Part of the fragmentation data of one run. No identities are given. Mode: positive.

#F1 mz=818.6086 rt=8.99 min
Mass	int
104.0768	18
146.9568	18
184.0518	35
635.5383	19
759.5315	60
760.5367	34
798.5920	31
799.5928	16
816.6019	100
818.6068	62

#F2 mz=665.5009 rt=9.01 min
Mass	int
129.9758	17
147.9886	94
538.5180	30
539.5200	13
540.4729	92
541.4775	36
558.4850	87
559.4881	36
560.4910	8
665.5002	100

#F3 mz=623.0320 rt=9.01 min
Mass	int
262.2384	10
393.9626	14
413.9706	9
415.9657	9
455.9823	13
475.9904	17
477.9854	32
540.0035	74
558.0153	25
623.0314	100

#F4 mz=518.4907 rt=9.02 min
Mass	int
95.0541	9
256.2486	6
262.2397	21
280.2483	52
281.2539	10
334.2999	8
500.4793	100
501.4826	42
502.4858	6
518.4899	36

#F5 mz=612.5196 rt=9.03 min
Mass	int
84.9953	18
144.0768	4
177.1423	6
195.1541	8
257.2325	5
295.1783	5
297.1938	26
298.1971	5
610.5037	11
612.5191	100

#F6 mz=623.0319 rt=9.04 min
Mass	int
207.1560	10
393.9633	15
413.9701	11
415.9668	10
455.9831	15
475.9892	17
477.9854	31
540.0038	71
558.0151	23
623.0320	100

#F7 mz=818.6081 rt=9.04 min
Mass	int
104.0769	21
146.9570	24
184.0528	41
635.5375	25
759.5334	80
760.5385	39
798.5937	29
799.5952	16
816.6028	100
818.6073	70

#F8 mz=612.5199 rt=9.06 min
Mass	int
84.9952	21
144.0773	6
177.1414	6
195.1544	7
239.2200	4
257.2327	5
297.1936	24
298.1974	6
610.5026	7
612.5198	100

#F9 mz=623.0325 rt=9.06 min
Mass	int
331.9427	9
393.9624	19
413.9702	10
415.9654	11
455.9819	17
475.9889	16
477.9853	34
540.0035	80
558.0151	26
623.0315	100

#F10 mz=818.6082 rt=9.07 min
Mass	int
104.0767	16
146.9572	23
184.0525	41
635.5380	24
759.5333	78
760.5352	36
798.5908	29
799.5956	16
816.6025	100
818.6072	70

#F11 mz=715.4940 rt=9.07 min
Mass	int
184.0522	95
185.0544	5
262.2380	23
263.2431	5
325.2605	5
339.1823	11
357.1947	100
358.1985	22
715.4932	16

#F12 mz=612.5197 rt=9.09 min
Mass	int
84.9953	19
144.0770	4
177.1423	7
195.1545	8
239.2208	4
257.2318	5
297.1934	25
298.1970	5
610.5044	5
612.5193	100

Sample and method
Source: Sarcophyton glaucum
Acquired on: maXis
Sample: material: soft coral crude extract; latitude and longitude as deposited: 7.31 N, 134.52 E; method: C18 reverse phase, ESI positive, maXis; extract: dichloromethane-methanol (1:1); strain: S. glaucum clade F; setting: KB Channel
Title: Sarcophyton coral samples from Palau
MassIVE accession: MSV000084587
